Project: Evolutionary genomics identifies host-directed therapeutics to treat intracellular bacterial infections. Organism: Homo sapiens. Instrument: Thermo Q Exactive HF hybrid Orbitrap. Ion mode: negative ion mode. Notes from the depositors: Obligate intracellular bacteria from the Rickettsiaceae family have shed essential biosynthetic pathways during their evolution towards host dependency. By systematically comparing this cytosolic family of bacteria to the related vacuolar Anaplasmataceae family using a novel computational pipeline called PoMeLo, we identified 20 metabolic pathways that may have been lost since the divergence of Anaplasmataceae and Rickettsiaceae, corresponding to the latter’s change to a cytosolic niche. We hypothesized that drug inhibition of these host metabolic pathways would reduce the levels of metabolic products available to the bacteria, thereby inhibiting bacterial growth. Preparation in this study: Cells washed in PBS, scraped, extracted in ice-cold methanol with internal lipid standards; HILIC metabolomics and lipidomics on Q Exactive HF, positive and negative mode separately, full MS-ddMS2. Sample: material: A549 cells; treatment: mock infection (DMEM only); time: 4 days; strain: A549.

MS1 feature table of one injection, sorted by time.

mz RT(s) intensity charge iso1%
852.578 321 2.2e6 1 65
827.565 321 2.1e6 - -
594.511 322 6.7e6 1 42
580.495 322 3.9e6 1 42
597.486 322 2.1e6 - -
816.578 323 5.2e7 1 49
802.562 323 3.3e7 1 48
688.493 323 1.4e7 1 44
799.562 323 4.5e6 1 45
788.546 324 1.7e8 1 47
901.583 324 2.2e7 1 53
1546.106 324 2.5e6 1 93
740.516 325 2.4e6 - -
748.552 325 2.2e6 1 47
738.509 326 2.0e7 1 45
636.278 326 1.2e7 1 28
828.577 327 7.8e6 1 52
778.561 328 2.2e6 1 37
889.583 328 3.2e7 1 54
842.593 328 1.2e7 1 53
850.598 328 2.1e6 - -
764.525 330 3.9e7 1 47
775.550 330 1.9e7 1 48
736.551 330 5.5e6 1 43
594.511 330 2.6e6 1 43
750.567 331 8.2e6 1 44
797.606 331 1.8e6 1 47
810.567 332 2.6e6 1 49
811.621 332 2.2e6 1 50
580.495 332 1.8e6 - -
804.576 332 7.9e6 - -
863.566 332 4.1e6 1 64
824.583 332 3.8e6 1 75
746.515 333 5.7e7 1 46
714.509 333 2.6e7 1 46
805.581 333 3.7e6 - -
696.499 334 1.9e7 1 43
850.598 334 2.0e6 1 58
492.362 334 1.9e6 - -
901.583 335 2.0e6 1 53
367.358 336 1.5e7 1 27
393.374 336 1.3e7 1 28
772.530 336 9.2e6 1 55
760.550 336 5.2e6 1 47
568.495 336 2.2e6 1 39
774.568 336 7.9e6 1 45
582.511 336 3.3e6 1 35
814.561 337 1.1e7 1 53
830.593 337 3.4e6 1 47
772.268 338 1.8e6 1 31
826.599 339 1.0e7 1 52
812.583 339 6.7e6 1 56
749.533 340 2.7e6 - -
800.583 340 2.6e6 1 48
852.614 341 4.9e6 1 59
838.599 342 3.4e6 1 55
776.583 342 3.6e7 1 47
762.567 342 2.3e7 1 46
672.499 342 1.7e7 1 41
1440.081 343 3.6e6 1 83
759.568 343 3.3e6 1 50
915.599 343 3.7e7 1 57
724.521 343 2.8e7 - -
1447.037 343 4.9e6 - -
789.620 344 1.8e6 1 60
722.515 344 2.4e8 1 45
1446.034 344 5.8e6 - -
725.523 344 5.7e6 1 15
1448.041 344 2.7e6 1 41
802.598 345 9.5e6 1 41
788.583 345 5.6e6 1 38
1456.075 345 2.1e6 1 80
752.524 347 2.4e6 1 50
792.578 347 3.7e7 1 48
778.562 347 2.3e7 1 48
868.609 347 3.4e6 1 53
854.592 347 2.3e6 1 55
840.577 348 9.9e6 1 51
774.569 348 5.0e6 - -
775.567 348 4.1e6 - -
473.400 348 5.3e7 1 35
519.406 348 8.7e6 1 33
516.406 348 3.8e6 1 34
533.422 348 2.0e6 1 30
748.530 351 9.7e7 1 49
672.499 351 2.8e7 1 44
702.508 351 2.8e6 1 43
1578.168 352 7.7e6 1 105
744.555 352 3.0e6 1 54
915.598 352 2.3e6 1 53
818.593 352 1.8e8 1 49
804.578 352 9.7e7 1 50
724.529 352 6.9e7 1 44
801.578 352 1.3e7 1 38
728.525 352 7.7e6 1 45
760.530 352 6.4e6 1 45
1564.154 352 4.6e6 1 102
778.538 352 3.4e6 1 56
714.509 352 2.5e6 1 44
698.514 352 1.2e8 1 43
750.542 352 2.3e7 1 42
710.514 353 3.1e7 1 51
740.525 354 4.5e7 1 46
790.541 354 3.2e7 1 54
301.796 354 2.4e6 - -
1590.170 355 1.9e6 1 72
1236.025 355 1.9e6 1 92
1278.035 356 1.8e6 1 78
736.530 356 7.5e6 1 42
572.482 356 2.3e6 1 41
844.609 356 7.4e7 1 52
830.593 356 4.3e7 1 53
827.594 356 6.6e6 1 55
774.545 356 4.7e6 1 60
868.609 356 3.2e6 1 61
579.511 357 1.9e7 1 39
536.505 357 1.3e7 1 38
596.527 358 7.3e7 1 41
582.511 358 4.4e7 1 39
690.509 358 4.1e6 1 44
814.599 358 1.9e6 - -
802.600 358 2.1e6 1 50
650.499 358 1.9e6 1 35
599.501 359 3.0e6 1 46
826.599 361 2.5e6 - -
726.537 361 1.9e6 - -
686.514 362 2.0e6 1 43
716.525 363 8.2e7 1 43
870.625 363 5.6e6 1 54
856.608 363 3.6e6 1 55
816.577 363 5.0e6 1 48
622.543 364 1.9e6 1 37
563.342 364 2.6e6 1 46
1484.071 365 2.0e6 1 104
766.541 366 2.0e8 1 48
776.583 366 5.9e6 1 46
762.569 366 3.4e6 1 54
843.596 366 3.4e6 - -
1534.085 366 4.7e6 1 95
742.541 367 7.2e7 1 47
664.310 367 1.8e7 1 31
1510.085 367 3.2e6 1 106
793.559 367 2.1e6 1 38
621.474 369 4.5e6 1 41
792.556 369 4.1e6 - -
604.459 369 1.8e6 1 36
828.614 369 6.4e6 1 49
607.459 369 3.3e6 1 39
814.598 370 4.3e6 1 54
802.598 370 1.6e7 1 50
788.583 370 1.1e7 1 45
595.543 370 7.5e6 1 42
842.593 370 6.9e6 - -
578.527 370 1.9e6 1 41
581.527 371 6.2e6 1 40
854.629 371 3.0e6 1 62
840.614 371 2.0e6 1 56
761.583 371 1.9e6 1 41
778.598 372 2.4e7 1 46
598.542 372 6.8e6 1 40
764.583 372 1.6e7 1 47
584.527 372 4.5e6 1 35
852.614 372 1.9e6 1 70
774.546 373 2.0e7 1 51
724.530 374 9.2e7 1 46
1470.129 375 2.1e6 1 84
754.540 375 3.0e6 1 48
804.614 376 4.5e7 1 50
790.598 376 3.1e7 1 48
605.480 376 1.9e6 1 41
787.599 377 3.5e6 1 43
816.614 379 8.9e6 1 51
1466.911 379 2.2e6 1 81
830.630 380 1.4e7 1 52
854.630 380 3.4e6 1 55
840.615 380 2.2e6 1 53
792.556 382 3.4e6 1 50
1263.831 382 3.1e6 1 70
1402.064 382 1.9e6 1 82
700.530 382 1.0e8 1 45
421.405 382 1.8e6 1 34
818.310 383 5.2e6 1 33
804.294 383 1.9e6 1 41
1452.080 383 2.5e6 1 101
730.541 384 4.8e6 1 48
750.546 384 1.0e8 1 48
395.389 384 1.2e7 1 31
738.546 384 2.6e6 1 44
871.628 384 2.0e6 - -
856.608 385 2.5e6 1 60
870.625 386 3.6e6 - -
726.546 386 3.0e7 1 45
768.556 386 9.0e6 1 49
776.561 386 4.6e6 1 51
820.609 388 9.9e6 1 49
806.593 388 6.2e6 1 48
703.545 389 2.9e6 1 28
728.555 391 4.1e6 1 32
753.564 392 4.9e6 1 27
869.677 392 4.0e6 1 50
832.609 392 3.5e7 1 50
855.665 392 2.0e6 - -
846.625 393 5.3e7 1 52
829.610 393 4.9e6 1 44
738.546 393 3.9e6 1 49
625.506 395 2.0e6 1 48
1556.164 395 1.9e6 1 85
794.572 395 3.3e6 1 48
768.556 396 5.6e7 1 50
582.548 396 1.3e7 1 39
568.532 396 8.3e6 1 39
565.532 396 3.2e6 1 40
872.640 399 1.2e7 1 48
844.608 399 1.1e7 1 54
718.541 399 1.1e7 1 43
870.625 399 8.4e6 1 61
858.624 399 6.8e6 1 60
856.645 399 3.6e6 1 58
802.577 399 2.8e6 1 53
842.630 399 2.3e6 1 55
776.561 399 1.6e7 1 50
741.322 399 4.6e6 1 28
651.522 399 3.8e6 1 44
627.533 400 5.8e6 1 40
624.558 400 4.0e6 1 44
869.679 400 2.8e6 1 56
610.542 400 2.5e6 1 42
738.348 400 2.2e6 1 40
637.506 400 2.2e6 1 43
744.557 403 1.2e8 1 46
752.561 403 2.1e7 1 49
714.546 403 2.6e6 1 50
1490.117 403 4.4e6 1 97
857.680 406 2.3e6 1 58
794.572 407 2.5e6 1 53
770.572 409 1.1e7 1 48
820.588 409 3.2e6 1 54
842.630 409 2.2e6 1 49
692.341 409 2.6e7 1 33
856.646 409 3.1e6 1 45
830.630 410 1.0e7 1 50
755.577 410 1.9e6 1 34
816.614 410 6.8e6 1 50
806.630 413 1.0e7 1 51
778.577 413 7.1e6 1 54
792.614 413 6.9e6 1 52
752.561 414 5.2e7 1 47
606.559 414 1.9e6 1 44
623.574 415 7.1e6 1 39
609.558 415 5.8e6 1 44
626.549 415 4.3e6 1 45
529.463 415 6.9e6 1 40
832.646 417 1.4e7 1 52
819.633 417 5.2e6 - -
818.630 418 9.7e6 - -
702.546 420 1.9e6 1 64
844.646 422 2.0e6 1 50
728.562 423 4.3e7 1 47
796.588 424 5.4e6 1 51
778.577 425 3.8e6 1 52
871.693 426 4.5e7 1 56
857.677 426 3.0e7 1 56
854.677 426 2.6e6 1 51
797.651 427 2.2e6 - -
845.678 428 1.2e7 1 54
831.662 429 8.1e6 1 53
529.463 429 8.0e7 1 40
754.577 430 1.0e7 1 50
860.640 431 3.6e6 - -
875.658 431 2.5e6 1 31
897.709 431 2.1e6 1 56
423.421 432 5.5e6 1 35
874.656 432 5.1e6 - -
861.642 433 3.4e6 - -
844.653 433 2.4e6 1 43
900.672 433 4.4e6 1 57
798.647 433 2.1e6 1 49
886.655 434 2.9e6 - -
872.641 435 5.4e6 1 51
756.589 436 2.2e6 - -
653.538 437 6.8e6 1 48
656.512 437 2.2e6 1 45
706.528 437 1.9e6 1 52
703.553 438 6.1e6 1 47
689.538 438 4.1e6 1 47
639.522 438 3.5e6 1 40
887.659 438 5.7e6 1 50
723.591 438 2.6e6 1 41
746.572 438 2.2e6 1 44
686.538 438 1.8e6 1 47
697.575 439 1.9e6 1 41
884.685 439 8.9e6 1 55
870.666 439 3.1e6 - -
824.663 439 2.6e6 1 56
926.688 439 2.3e6 1 58
682.529 440 1.9e6 1 53
871.662 440 7.4e6 1 41
679.553 441 1.0e7 1 46
873.709 441 8.7e6 1 56
665.538 441 5.5e6 1 45
662.538 441 3.5e6 1 53
772.588 441 8.2e6 1 48
847.693 441 3.5e6 1 54
752.363 441 1.9e6 1 31
780.593 442 1.6e7 1 50
868.690 442 1.5e7 1 58
769.353 442 1.3e7 1 37
854.675 442 6.6e6 1 59
766.379 442 4.7e6 1 33
678.606 442 2.9e6 1 45
833.678 442 2.3e6 1 54
842.675 442 5.3e6 1 54
845.648 442 4.6e6 1 64
681.581 442 4.5e6 1 43
844.646 442 3.8e6 - -
655.565 442 3.8e6 1 45
857.677 442 3.7e6 - -
828.659 442 2.2e6 1 50
652.590 442 1.9e6 1 44
798.604 443 9.4e6 1 47
848.619 443 3.9e6 - -
849.622 445 2.1e6 - -
871.697 445 4.9e6 - -
885.710 445 3.0e6 1 59
822.604 445 3.0e6 1 58
680.579 447 2.9e6 - -
707.596 448 1.3e7 1 47
704.621 448 7.3e6 1 51
690.605 448 4.8e6 1 53
824.619 448 2.1e6 - -
859.694 448 9.7e6 1 57
845.679 448 7.0e6 1 52
687.606 448 2.0e6 1 45
527.448 448 1.1e7 1 39
884.683 449 2.3e6 - -
720.373 451 2.3e7 1 37
875.656 452 1.9e6 - -
858.667 452 3.1e6 - -
872.685 453 8.4e6 1 52
812.663 453 2.5e6 1 53
780.595 453 2.0e6 1 52
889.704 454 7.8e6 1 55
875.691 455 3.9e6 1 52
707.596 456 1.0e7 1 44
654.581 456 2.3e6 1 42
860.676 457 5.9e6 1 51
846.661 457 4.4e6 1 57
704.621 457 4.2e6 1 55
690.605 457 3.1e6 1 44
1194.811 457 2.5e6 1 65
680.578 457 1.8e6 - -
681.580 458 2.2e6 - -
886.693 459 1.9e6 1 53
727.620 460 2.1e6 - -
756.593 461 1.3e7 1 50
695.596 461 4.3e6 1 35
698.587 461 2.3e6 - -
725.607 462 7.0e6 1 46
692.621 462 1.9e6 1 55
699.590 463 6.6e6 1 49
672.572 463 2.1e6 1 43
899.725 464 8.5e6 1 56
885.709 464 6.1e6 - -
782.608 464 4.5e6 1 50
696.617 464 3.5e6 1 45
682.600 464 2.0e6 1 46
636.594 465 2.3e6 1 51
859.693 468 4.6e7 1 54
705.569 468 1.1e7 1 49
691.553 468 7.7e6 1 48
688.554 468 4.3e6 1 47
873.708 468 6.1e7 1 54
856.693 468 4.5e6 1 52
799.662 468 2.9e6 1 54
758.603 468 1.9e6 1 54
722.632 468 6.0e6 - -
955.714 468 2.0e6 1 66
941.698 468 1.9e6 1 57
708.616 469 4.2e6 1 52
662.610 469 4.0e6 1 51
723.635 470 3.3e6 1 25
914.687 471 3.3e6 - -
698.587 471 1.8e6 - -
725.606 472 7.7e6 1 45
928.703 472 4.5e6 1 61
902.689 472 2.3e6 - -
886.701 472 5.2e7 1 56
872.685 472 1.9e7 - -
826.678 472 1.5e7 1 52
915.691 472 3.4e6 1 44
910.712 472 2.8e6 1 59
940.672 472 2.0e6 - -
874.691 473 2.9e6 1 29
889.674 474 2.6e7 1 55
862.657 474 8.0e6 1 55
968.704 474 3.6e6 1 57
954.687 474 1.8e6 1 61
681.569 477 2.1e6 1 31
725.606 478 8.1e6 1 47
698.587 478 2.7e6 1 50
